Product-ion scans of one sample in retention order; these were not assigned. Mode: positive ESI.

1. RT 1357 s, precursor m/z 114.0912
[58.065, 30]
[61.994, 4]
[68.956, 4]
[72.081, 100]
[76.048, 4]
[86.060, 8]
[92.874, 5]
[96.081, 13]

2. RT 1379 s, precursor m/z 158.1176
[58.065, 12]
[72.081, 3]
[100.076, 3]
[101.096, 2]
[113.060, 6]
[114.091, 100]
[124.996, 2]
[140.107, 69]
[141.147, 5]
[145.969, 2]

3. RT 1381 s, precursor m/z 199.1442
[58.065, 29]
[112.076, 100]
[122.097, 64]
[138.128, 7]
[139.123, 52]
[140.107, 21]
[140.144, 15]
[169.930, 8]
[181.133, 27]
[182.154, 7]

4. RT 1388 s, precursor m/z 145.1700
[58.065, 5]
[72.081, 5]
[98.096, 2]
[100.112, 100]
[127.087, 14]
[128.143, 39]

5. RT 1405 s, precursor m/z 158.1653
[52.059, 3]
[58.064, 5]
[72.081, 4]
[77.955, 3]
[78.061, 3]
[113.060, 12]
[114.091, 42]
[122.010, 3]
[140.107, 100]
[141.139, 7]

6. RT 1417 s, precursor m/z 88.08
[58.065, 14]
[70.065, 100]
[71.049, 15]
[80.090, 4]

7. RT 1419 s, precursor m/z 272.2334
[64.075, 6]
[72.893, 6]
[123.921, 6]
[128.143, 16]
[143.932, 6]
[199.217, 9]
[221.929, 5]
[226.928, 100]
[226.963, 8]
[244.938, 16]

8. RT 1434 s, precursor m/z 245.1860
[100.112, 12]
[117.139, 6]
[209.165, 100]
[210.149, 8]
[227.176, 61]
[228.160, 2]

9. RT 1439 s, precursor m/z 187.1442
[58.065, 17]
[112.076, 47]
[112.088, 17]
[123.117, 100]
[136.112, 17]
[140.143, 47]
[140.988, 37]
[141.151, 72]
[169.134, 19]
[170.118, 31]

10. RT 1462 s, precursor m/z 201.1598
[74.060, 58]
[108.044, 12]
[112.076, 13]
[123.117, 30]
[128.143, 11]
[138.128, 100]
[156.138, 52]
[168.138, 67]
[173.165, 21]
[184.133, 12]

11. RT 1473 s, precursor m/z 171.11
[138.115, 15]
[153.102, 32]
[154.110, 100]

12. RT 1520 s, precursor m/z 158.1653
[58.065, 3]
[72.081, 5]
[112.076, 3]
[113.060, 10]
[114.091, 36]
[140.107, 100]
[141.139, 5]

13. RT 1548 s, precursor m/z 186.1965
[51.937, 4]
[58.064, 8]
[86.084, 4]
[98.096, 8]
[100.112, 9]
[111.003, 3]
[115.123, 100]
[141.139, 28]
[143.155, 4]
[169.170, 42]

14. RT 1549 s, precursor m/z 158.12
[72.081, 3]
[113.060, 11]
[114.091, 36]
[140.107, 100]
[141.139, 5]

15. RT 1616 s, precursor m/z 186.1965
[58.064, 5]
[98.096, 3]
[100.112, 12]
[112.082, 2]
[115.123, 100]
[141.139, 33]
[143.154, 7]
[168.114, 3]
[168.883, 2]
[169.170, 44]

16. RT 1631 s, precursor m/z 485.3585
[184.170, 9]
[185.173, 4]
[302.196, 100]
[303.200, 74]
[424.306, 16]
[425.309, 26]

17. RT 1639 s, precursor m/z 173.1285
[70.065, 28]
[87.092, 100]
[100.112, 96]
[114.091, 17]
[128.107, 58]
[128.144, 55]
[141.102, 18]
[145.134, 33]
[155.070, 56]
[155.118, 88]

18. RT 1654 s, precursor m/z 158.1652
[58.065, 2]
[72.081, 4]
[113.060, 11]
[114.091, 35]
[140.107, 100]
[141.139, 6]

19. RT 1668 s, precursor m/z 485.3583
[184.170, 10]
[185.173, 3]
[302.196, 91]
[303.200, 100]
[424.306, 8]
[425.309, 28]

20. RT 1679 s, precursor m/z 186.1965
[72.081, 3]
[98.096, 3]
[100.112, 7]
[115.123, 100]
[141.139, 33]
[143.154, 5]
[168.102, 5]
[168.139, 3]
[169.170, 44]
[169.906, 3]

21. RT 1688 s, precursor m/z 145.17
[72.081, 4]
[100.112, 100]
[127.087, 5]
[128.107, 14]
[128.143, 56]

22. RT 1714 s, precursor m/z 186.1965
[72.081, 2]
[98.096, 4]
[100.112, 7]
[115.123, 100]
[141.139, 24]
[143.154, 4]
[168.102, 3]
[168.138, 2]
[169.170, 45]

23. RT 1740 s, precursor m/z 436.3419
[173.068, 7]
[253.184, 7]
[264.253, 8]
[287.756, 7]
[337.972, 25]
[355.256, 8]
[391.202, 14]
[391.285, 100]
[392.839, 12]
[413.476, 8]

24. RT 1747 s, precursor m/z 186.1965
[98.096, 4]
[100.112, 8]
[115.123, 100]
[141.139, 25]
[143.154, 7]
[169.170, 44]

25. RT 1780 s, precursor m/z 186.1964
[60.010, 2]
[98.097, 5]
[100.112, 10]
[115.123, 100]
[126.015, 2]
[139.947, 2]
[141.139, 22]
[143.154, 5]
[151.031, 2]
[169.170, 44]

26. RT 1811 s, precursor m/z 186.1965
[72.081, 2]
[86.084, 2]
[98.096, 4]
[100.112, 7]
[115.123, 100]
[119.974, 3]
[141.139, 32]
[143.154, 7]
[169.170, 51]

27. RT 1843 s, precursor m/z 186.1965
[98.097, 3]
[100.112, 7]
[106.132, 2]
[115.123, 100]
[141.139, 26]
[143.154, 5]
[168.102, 2]
[169.170, 46]

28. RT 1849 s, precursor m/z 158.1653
[58.065, 3]
[72.081, 4]
[113.060, 11]
[114.091, 35]
[140.107, 100]
[141.092, 2]
[141.139, 5]

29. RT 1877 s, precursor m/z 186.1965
[58.065, 3]
[72.081, 3]
[98.096, 7]
[100.112, 8]
[115.123, 100]
[141.139, 28]
[143.154, 6]
[169.170, 46]

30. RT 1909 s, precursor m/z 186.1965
[98.096, 6]
[100.112, 8]
[115.123, 100]
[119.974, 2]
[141.139, 29]
[143.154, 6]
[169.170, 45]

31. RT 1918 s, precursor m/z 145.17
[72.081, 7]
[100.112, 100]
[127.087, 13]
[128.107, 2]
[128.143, 50]

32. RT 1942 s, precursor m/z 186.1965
[98.096, 3]
[100.112, 8]
[115.123, 100]
[141.139, 25]
[143.154, 5]
[169.170, 50]
[169.907, 3]

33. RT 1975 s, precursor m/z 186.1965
[58.064, 4]
[98.097, 4]
[100.112, 11]
[115.123, 100]
[122.025, 3]
[128.115, 3]
[141.139, 35]
[143.155, 9]
[169.170, 50]
[176.182, 3]

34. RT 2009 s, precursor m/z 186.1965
[58.065, 3]
[72.081, 4]
[98.096, 5]
[100.112, 10]
[115.123, 100]
[141.139, 23]
[143.154, 5]
[158.865, 2]
[169.170, 52]

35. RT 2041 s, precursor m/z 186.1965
[58.064, 3]
[98.096, 4]
[100.112, 9]
[115.123, 100]
[141.139, 24]
[142.142, 3]
[143.155, 5]
[169.170, 39]

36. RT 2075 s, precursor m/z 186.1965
[72.081, 2]
[86.084, 3]
[98.097, 3]
[100.112, 8]
[115.123, 100]
[121.064, 2]
[137.170, 3]
[141.139, 25]
[143.155, 7]
[169.170, 44]

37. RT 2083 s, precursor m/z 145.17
[72.081, 7]
[100.112, 100]
[127.087, 13]
[128.143, 62]

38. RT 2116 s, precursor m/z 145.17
[72.081, 5]
[100.112, 100]
[127.087, 13]
[128.143, 49]

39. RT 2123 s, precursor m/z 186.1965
[58.065, 3]
[64.972, 2]
[98.096, 4]
[100.112, 6]
[115.123, 100]
[141.139, 27]
[143.155, 6]
[145.060, 2]
[169.170, 45]
[181.918, 2]

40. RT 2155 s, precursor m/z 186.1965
[72.081, 3]
[86.084, 3]
[98.096, 5]
[100.112, 8]
[115.123, 100]
[141.139, 34]
[143.154, 5]
[169.170, 46]

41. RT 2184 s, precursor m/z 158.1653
[58.065, 3]
[72.081, 4]
[112.076, 5]
[113.060, 10]
[114.091, 41]
[131.936, 2]
[140.107, 100]
[141.066, 2]
[141.091, 5]
[141.139, 8]

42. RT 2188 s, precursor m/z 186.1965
[98.097, 5]
[100.112, 8]
[109.099, 2]
[115.123, 100]
[119.975, 2]
[126.170, 2]
[135.063, 2]
[141.139, 34]
[143.154, 6]
[169.170, 49]

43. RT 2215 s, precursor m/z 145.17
[58.065, 2]
[72.081, 5]
[100.112, 100]
[127.087, 10]
[128.143, 51]

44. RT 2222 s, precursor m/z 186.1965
[58.065, 2]
[98.097, 5]
[100.112, 6]
[115.123, 100]
[124.112, 3]
[137.918, 2]
[141.139, 31]
[143.154, 6]
[168.102, 2]
[169.170, 49]

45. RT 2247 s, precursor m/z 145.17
[72.081, 6]
[100.112, 100]
[127.087, 15]
[128.143, 50]

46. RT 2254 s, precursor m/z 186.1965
[67.071, 2]
[86.016, 2]
[88.094, 2]
[98.096, 5]
[100.112, 8]
[115.123, 100]
[141.139, 23]
[143.154, 5]
[169.170, 44]

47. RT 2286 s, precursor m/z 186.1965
[79.928, 2]
[100.112, 9]
[115.123, 100]
[119.974, 2]
[123.006, 2]
[133.940, 2]
[141.139, 33]
[143.155, 6]
[169.170, 50]
[178.902, 2]

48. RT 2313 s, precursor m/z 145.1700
[72.081, 6]
[98.097, 3]
[100.112, 100]
[127.087, 14]
[128.107, 2]
[128.143, 51]

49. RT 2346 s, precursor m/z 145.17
[72.081, 6]
[100.112, 100]
[127.087, 15]
[128.070, 2]
[128.143, 54]

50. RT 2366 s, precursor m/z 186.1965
[77.077, 3]
[98.096, 3]
[100.112, 9]
[115.123, 100]
[137.961, 3]
[139.010, 3]
[141.139, 30]
[142.831, 3]
[143.154, 5]
[169.170, 48]

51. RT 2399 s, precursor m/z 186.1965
[58.064, 3]
[69.983, 2]
[98.096, 4]
[100.112, 5]
[115.123, 100]
[135.969, 2]
[137.179, 2]
[141.139, 26]
[143.154, 6]
[169.170, 52]

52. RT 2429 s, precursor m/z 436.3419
[115.946, 5]
[118.119, 7]
[171.859, 6]
[322.915, 14]
[324.914, 14]
[337.973, 9]
[384.102, 7]
[391.285, 100]
[399.989, 6]
[418.930, 6]

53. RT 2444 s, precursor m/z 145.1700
[72.081, 6]
[100.112, 100]
[127.087, 19]
[128.143, 48]

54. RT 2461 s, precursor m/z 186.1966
[58.065, 5]
[98.096, 3]
[100.112, 5]
[104.925, 2]
[107.009, 2]
[114.091, 3]
[115.123, 100]
[141.139, 27]
[143.155, 6]
[169.170, 39]

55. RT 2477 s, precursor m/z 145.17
[58.065, 2]
[72.081, 7]
[100.112, 100]
[127.087, 14]
[128.143, 52]

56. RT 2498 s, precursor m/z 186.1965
[58.065, 3]
[58.946, 2]
[92.126, 2]
[93.891, 2]
[100.112, 5]
[115.123, 100]
[116.921, 3]
[141.139, 32]
[143.154, 5]
[169.170, 43]

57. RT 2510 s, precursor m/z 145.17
[72.081, 6]
[86.060, 2]
[100.112, 100]
[127.087, 17]
[128.143, 56]

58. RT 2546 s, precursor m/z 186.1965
[58.065, 3]
[59.084, 3]
[96.900, 3]
[100.112, 8]
[115.123, 100]
[136.057, 2]
[141.139, 31]
[143.154, 6]
[160.828, 2]
[169.170, 47]

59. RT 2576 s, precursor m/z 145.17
[58.064, 2]
[72.081, 6]
[86.972, 2]
[100.112, 100]
[127.087, 19]
[128.143, 65]

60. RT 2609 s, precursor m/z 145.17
[72.081, 6]
[100.112, 100]
[127.087, 17]
[128.143, 56]

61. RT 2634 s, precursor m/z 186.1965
[58.064, 4]
[97.051, 2]
[98.096, 3]
[100.112, 5]
[115.123, 100]
[129.018, 2]
[141.139, 25]
[142.142, 3]
[143.154, 6]
[169.170, 45]

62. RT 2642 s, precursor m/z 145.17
[72.081, 5]
[98.096, 2]
[100.112, 100]
[127.087, 19]
[128.143, 52]

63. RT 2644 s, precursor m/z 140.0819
[61.010, 4]
[65.994, 4]
[78.971, 4]
[98.071, 33]
[98.096, 7]
[99.055, 19]
[113.071, 7]
[122.071, 100]
[122.097, 6]
[123.056, 12]

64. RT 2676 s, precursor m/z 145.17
[72.081, 5]
[100.112, 100]
[127.087, 19]
[128.143, 50]

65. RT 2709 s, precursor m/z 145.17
[72.081, 6]
[100.112, 100]
[127.087, 16]
[128.143, 51]

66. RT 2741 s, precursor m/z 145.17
[58.065, 3]
[72.081, 6]
[86.060, 2]
[100.112, 100]
[127.087, 23]
[128.143, 56]

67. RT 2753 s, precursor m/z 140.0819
[58.029, 3]
[96.055, 3]
[98.071, 40]
[99.055, 28]
[100.063, 5]
[111.091, 4]
[113.071, 9]
[122.071, 100]
[122.096, 4]
[123.055, 8]

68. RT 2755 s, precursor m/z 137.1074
[58.065, 4]
[61.926, 3]
[77.031, 4]
[77.888, 3]
[81.045, 10]
[96.056, 23]
[104.980, 4]
[110.071, 100]
[124.952, 4]
[137.107, 22]

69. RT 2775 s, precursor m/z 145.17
[72.081, 6]
[100.112, 100]
[127.087, 16]
[128.143, 51]

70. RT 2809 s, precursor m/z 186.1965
[83.916, 2]
[86.084, 3]
[98.096, 3]
[100.112, 7]
[115.123, 100]
[141.139, 30]
[143.154, 5]
[168.138, 4]
[169.170, 40]
[183.890, 3]

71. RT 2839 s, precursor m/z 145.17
[72.081, 5]
[100.112, 100]
[127.050, 2]
[127.087, 16]
[128.143, 59]

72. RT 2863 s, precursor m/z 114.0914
[57.078, 4]
[58.065, 6]
[67.085, 3]
[67.976, 4]
[70.065, 6]
[72.081, 100]
[86.096, 11]
[96.081, 19]
[97.084, 4]
[105.072, 3]

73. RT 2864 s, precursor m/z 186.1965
[58.065, 6]
[86.084, 3]
[98.097, 3]
[100.112, 8]
[115.123, 100]
[141.139, 28]
[142.142, 4]
[143.155, 5]
[146.069, 3]
[169.170, 47]

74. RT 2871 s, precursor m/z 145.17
[58.065, 4]
[72.081, 8]
[100.112, 100]
[127.087, 16]
[128.143, 61]

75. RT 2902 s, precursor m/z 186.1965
[58.065, 4]
[98.096, 3]
[100.112, 9]
[114.101, 3]
[115.123, 100]
[141.139, 32]
[142.142, 5]
[143.155, 5]
[169.170, 44]
[182.170, 3]

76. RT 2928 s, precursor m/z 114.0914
[58.065, 5]
[70.065, 4]
[72.081, 100]
[73.040, 4]
[86.097, 11]
[96.081, 15]
[96.862, 4]
[97.066, 5]
[100.954, 3]

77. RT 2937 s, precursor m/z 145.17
[58.065, 2]
[72.081, 6]
[100.112, 100]
[127.087, 15]
[128.143, 54]

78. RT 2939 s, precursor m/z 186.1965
[72.081, 2]
[98.097, 3]
[100.112, 7]
[115.123, 100]
[141.139, 27]
[142.142, 5]
[143.154, 8]
[169.170, 49]

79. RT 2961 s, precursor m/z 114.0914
[52.990, 4]
[58.065, 12]
[65.886, 5]
[70.065, 5]
[72.081, 100]
[79.107, 5]
[86.060, 9]
[86.097, 10]
[96.081, 16]

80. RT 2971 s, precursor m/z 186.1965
[58.065, 4]
[86.084, 3]
[98.097, 5]
[100.112, 7]
[106.955, 2]
[115.123, 100]
[141.139, 30]
[142.142, 7]
[143.154, 5]
[169.170, 45]

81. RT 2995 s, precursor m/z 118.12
[58.065, 19]
[100.075, 11]
[100.112, 100]
[101.115, 49]

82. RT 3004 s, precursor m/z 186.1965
[58.065, 5]
[86.084, 4]
[95.914, 3]
[98.096, 6]
[100.112, 6]
[115.123, 100]
[141.139, 30]
[142.142, 5]
[143.154, 8]
[169.170, 54]

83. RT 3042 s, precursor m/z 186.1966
[58.065, 4]
[72.081, 3]
[86.084, 2]
[98.096, 8]
[100.112, 10]
[115.123, 100]
[141.139, 34]
[142.142, 8]
[143.155, 7]
[169.170, 44]

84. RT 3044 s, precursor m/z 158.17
[58.065, 3]
[72.081, 5]
[100.076, 3]
[113.060, 11]
[113.107, 3]
[114.091, 42]
[114.111, 7]
[140.107, 100]
[141.091, 4]
[141.139, 7]

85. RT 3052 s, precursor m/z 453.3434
[209.165, 34]
[210.149, 7]
[210.168, 5]
[226.192, 11]
[336.228, 21]
[337.232, 7]
[417.322, 5]
[435.333, 100]
[436.337, 99]
[453.344, 6]

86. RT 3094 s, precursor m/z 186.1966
[58.065, 6]
[86.084, 3]
[98.097, 4]
[100.112, 8]
[115.123, 100]
[141.139, 34]
[141.994, 3]
[142.142, 12]
[143.155, 5]
[169.170, 53]

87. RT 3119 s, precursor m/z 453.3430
[209.166, 14]
[210.150, 5]
[226.193, 8]
[336.231, 16]
[343.309, 2]
[417.326, 4]
[435.336, 100]
[436.340, 7]
[453.347, 46]

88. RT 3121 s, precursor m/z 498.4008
[337.212, 13]
[354.238, 11]
[382.233, 16]
[385.317, 11]
[426.259, 6]
[443.287, 8]
[454.348, 9]
[455.321, 23]
[463.293, 11]
[481.302, 100]

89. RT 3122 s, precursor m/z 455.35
[209.165, 18]
[210.149, 4]
[210.168, 17]
[226.191, 6]
[227.195, 5]
[336.228, 6]
[337.232, 18]
[418.326, 7]
[436.336, 100]
[455.350, 78]

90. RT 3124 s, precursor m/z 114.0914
[53.919, 3]
[58.065, 12]
[60.060, 3]
[70.065, 6]
[72.081, 100]
[84.967, 4]
[86.059, 3]
[86.096, 7]
[96.081, 10]
[106.078, 3]

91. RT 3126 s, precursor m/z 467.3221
[210.149, 2]
[336.228, 4]
[337.212, 13]
[354.239, 16]
[431.302, 3]
[449.312, 100]
[450.297, 3]

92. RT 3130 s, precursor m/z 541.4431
[201.103, 84]
[360.017, 5]
[378.340, 6]
[394.771, 4]
[453.344, 100]
[455.319, 8]
[485.330, 5]
[523.114, 50]
[523.333, 6]
[524.133, 5]

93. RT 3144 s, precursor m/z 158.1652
[58.065, 5]
[72.081, 6]
[87.092, 3]
[100.076, 3]
[113.060, 8]
[113.107, 3]
[114.091, 52]
[114.111, 10]
[140.107, 100]
[141.091, 3]

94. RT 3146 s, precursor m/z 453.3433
[209.166, 21]
[210.150, 6]
[226.193, 13]
[336.231, 21]
[337.234, 3]
[343.309, 3]
[417.326, 5]
[435.336, 92]
[436.340, 28]
[453.347, 100]

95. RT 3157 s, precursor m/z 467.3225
[210.149, 2]
[336.228, 4]
[337.212, 12]
[354.239, 16]
[431.302, 2]
[449.312, 100]
[450.297, 3]

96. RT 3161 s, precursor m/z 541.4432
[201.102, 67]
[202.106, 3]
[328.977, 2]
[432.349, 2]
[453.344, 100]
[455.317, 2]
[523.113, 30]
[523.330, 3]
[524.118, 4]

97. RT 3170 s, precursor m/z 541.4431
[201.102, 20]
[202.105, 12]
[249.716, 7]
[326.112, 8]
[453.341, 28]
[454.347, 100]
[498.365, 21]
[524.091, 13]
[524.125, 15]
[524.697, 20]

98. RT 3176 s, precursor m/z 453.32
[209.165, 14]
[210.149, 5]
[226.192, 8]
[336.229, 16]
[343.307, 2]
[417.324, 4]
[435.334, 100]
[436.338, 8]

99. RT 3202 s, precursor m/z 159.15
[58.065, 3]
[72.081, 3]
[98.096, 4]
[114.091, 2]
[115.095, 2]
[115.123, 100]
[116.107, 17]
[141.110, 11]
[141.139, 7]
[142.123, 26]

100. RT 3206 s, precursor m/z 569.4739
[201.103, 7]
[278.073, 5]
[350.065, 9]
[351.070, 16]
[368.076, 28]
[369.081, 37]
[453.344, 100]
[524.115, 12]
[551.165, 15]
[569.475, 10]

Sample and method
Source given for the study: environmental samples
Acquired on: LTQ Orbitrap Velos Pro
This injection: health: hydraulic fracturing unimpacted; setting: West Elk stream; microcosm type: biotic; treatment: DBNPA biocide; time: day 28; material: stream water
Title: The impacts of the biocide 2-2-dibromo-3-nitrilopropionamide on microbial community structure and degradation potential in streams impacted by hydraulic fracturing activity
